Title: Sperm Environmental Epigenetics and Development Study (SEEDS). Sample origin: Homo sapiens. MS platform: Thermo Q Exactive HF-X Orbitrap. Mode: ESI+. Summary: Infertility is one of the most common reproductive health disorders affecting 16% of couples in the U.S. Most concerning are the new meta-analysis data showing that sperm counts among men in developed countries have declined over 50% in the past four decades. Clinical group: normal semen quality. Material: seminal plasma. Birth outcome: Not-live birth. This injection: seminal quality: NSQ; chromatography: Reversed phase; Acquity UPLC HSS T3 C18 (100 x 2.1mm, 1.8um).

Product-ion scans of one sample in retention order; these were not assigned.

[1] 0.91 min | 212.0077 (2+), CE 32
M/Z: 85.028 122.013 124.087 125.071 144.007 153.066 158.005 166.097 170.092 195.077
height: 10 12 22 17 9 7 10 14 11 100

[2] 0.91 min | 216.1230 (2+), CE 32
M/Z: 70.065 72.081 112.088 130.085 138.092 150.019 173.985 175.119 180.102 216.123
height: 2 1 2 2 2 2 2 2 7 100

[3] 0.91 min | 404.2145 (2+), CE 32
M/Z: 84.045 110.071 129.066 129.101 175.119 284.669 359.693 368.697 404.211 431.271
height: 15 42 10 13 8 10 5 6 100 15

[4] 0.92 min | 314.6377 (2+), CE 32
M/Z: 84.044 84.081 129.102 139.087 195.112 222.124 223.108 240.134
height: 5 15 100 4 4 10 8 35

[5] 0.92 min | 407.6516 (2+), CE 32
M/Z: 84.045 88.039 99.056 110.071 141.066 159.077 187.072 253.093 399.161 628.229
height: 11 37 10 44 19 100 29 21 11 18

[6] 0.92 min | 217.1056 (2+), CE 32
M/Z: 70.065 72.081 84.044 102.055 116.071 154.086 175.119 199.095 286.150 304.161
height: 8 14 100 9 11 11 25 18 41 18

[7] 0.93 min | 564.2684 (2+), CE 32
M/Z: 84.044 129.102 140.070 147.076 203.103 231.097 564.270 640.310 768.399 897.448
height: 5 11 5 5 13 8 100 8 5 6

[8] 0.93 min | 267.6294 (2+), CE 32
M/Z: 74.060 110.072 112.112 129.139 134.033 135.036 193.170 221.104 249.098 304.162
height: 31 33 37 47 100 75 49 31 41 31

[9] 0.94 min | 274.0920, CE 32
M/Z: 60.045 121.028 150.055 151.039 167.034 172.060 179.034 196.061 197.045 214.071
height: 15 100 16 25 70 18 25 19 52 16

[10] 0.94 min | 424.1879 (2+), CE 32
M/Z: 84.045 84.081 102.055 110.071 129.102 167.093 195.088 350.662 378.140 424.188
height: 16 29 11 66 31 11 20 23 13 100

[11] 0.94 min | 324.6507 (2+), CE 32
M/Z: 84.044 87.055 97.028 110.072 136.076 175.119 195.088 293.135 304.161 433.204
height: 34 45 29 100 28 40 28 37 50 28

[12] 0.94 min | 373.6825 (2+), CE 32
M/Z: 84.081 85.084 129.102 130.106 136.076 147.076 223.127 240.134 241.137 373.683
height: 20 7 100 58 11 9 15 23 53 12
